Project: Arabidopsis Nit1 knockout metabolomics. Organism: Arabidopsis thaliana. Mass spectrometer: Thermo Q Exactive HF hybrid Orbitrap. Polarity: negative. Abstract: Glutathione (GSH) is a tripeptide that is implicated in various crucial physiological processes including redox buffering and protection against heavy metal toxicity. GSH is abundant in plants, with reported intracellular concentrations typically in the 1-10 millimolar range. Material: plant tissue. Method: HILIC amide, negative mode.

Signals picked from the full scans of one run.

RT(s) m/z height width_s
73 436.6493 3.9e6 2
73 226.8301 3.1e6 2
73 380.7144 2.7e6 2
73 276.7994 1.9e6 2
73 563.5544 1.5e6 2
73 471.6183 1.1e6 2
73 337.7402 1.0e6 2
73 318.7375 9.0e5 3
73 245.8042 8.4e5 2
73 438.6496 8.0e5 2
73 253.8097 6.1e5 2
73 327.9071 5.3e5 2
73 292.7736 5.0e5 2
73 255.8331 4.9e5 2
73 473.6153 3.8e5 2
73 227.8303 3.3e5 2
73 247.8013 3.2e5 2
74 316.7393 2.4e6 3
74 344.7136 1.4e6 2
74 198.0039 1.3e6 2
74 439.6938 6.7e5 2
74 379.6826 5.2e5 3
74 346.7106 4.5e5 2
74 371.7326 3.2e5 2
74 91.0025 2.0e6 2
74 196.9756 1.3e6 2
74 115.9196 1.1e6 4
74 213.9635 7.9e5 2
74 252.7778 7.7e5 2
74 347.7581 5.1e5 2
74 279.7968 3.5e5 2
74 119.9064 3.4e5 3
74 173.9255 3.2e5 4
75 101.0232 3.7e6 2
75 293.0704 8.9e5 2
75 167.0376 7.9e5 1
75 257.8193 5.6e5 2
75 160.8412 5.4e5 8
75 171.0655 5.2e5 2
75 287.7469 4.4e5 3
75 187.8604 3.9e5 1
75 229.1444 3.3e5 2
75 240.9966 8.0e5 2
75 289.7440 4.0e5 3
75 231.8848 3.8e5 2
75 248.9605 3.3e6 2
75 212.9105 1.9e6 2
75 309.9013 1.5e6 2
75 314.0134 6.0e5 2
76 215.0195 1.7e6 2
76 185.0351 1.3e6 2
76 261.0254 8.5e5 2
76 241.9951 6.5e5 2
76 187.0242 4.6e5 3
76 112.6550 3.2e5 1
76 495.0773 4.8e6 2
76 291.0912 1.3e6 2
76 819.5283 5.9e5 2
76 508.9963 4.7e5 2
76 115.0390 4.6e5 2
77 381.0831 4.2e6 2
77 242.1762 3.7e6 2
77 151.0392 3.6e6 2
77 128.0342 2.4e6 9
77 221.0454 2.4e6 2
77 417.0601 2.3e6 2
77 444.0790 1.0e6 2
77 127.0390 6.1e5 4
77 427.0887 6.0e5 2
77 169.0135 4.7e5 2
77 169.0499 4.4e5 2
77 198.0403 4.2e5 1
77 321.0619 4.2e5 2
77 165.0219 4.1e5 1
77 134.8937 4.0e5 7
77 335.8483 3.7e5 2
77 61.9870 5.0e6 2
77 236.0048 3.3e6 2
77 100.9324 3.2e6 6
77 126.9040 3.2e6 3
77 173.0084 2.6e6 2
77 210.9826 2.3e6 2
77 791.4971 2.3e6 2
77 197.8075 2.2e6 6
77 101.0232 2.0e6 2
77 195.8104 1.9e6 6
77 139.0391 1.4e6 2
77 111.0077 1.3e6 2
77 395.0623 1.1e6 2
77 85.0283 9.9e5 2
77 300.9218 9.5e5 2
77 177.9995 7.7e5 1
77 215.1287 7.7e5 2
77 116.9274 6.5e5 2
77 68.0129 5.5e5 3
77 71.0125 5.3e5 2
77 193.0501 4.0e5 2
77 781.4682 3.7e5 2
77 333.8512 3.5e5 2
77 275.0413 3.3e5 2
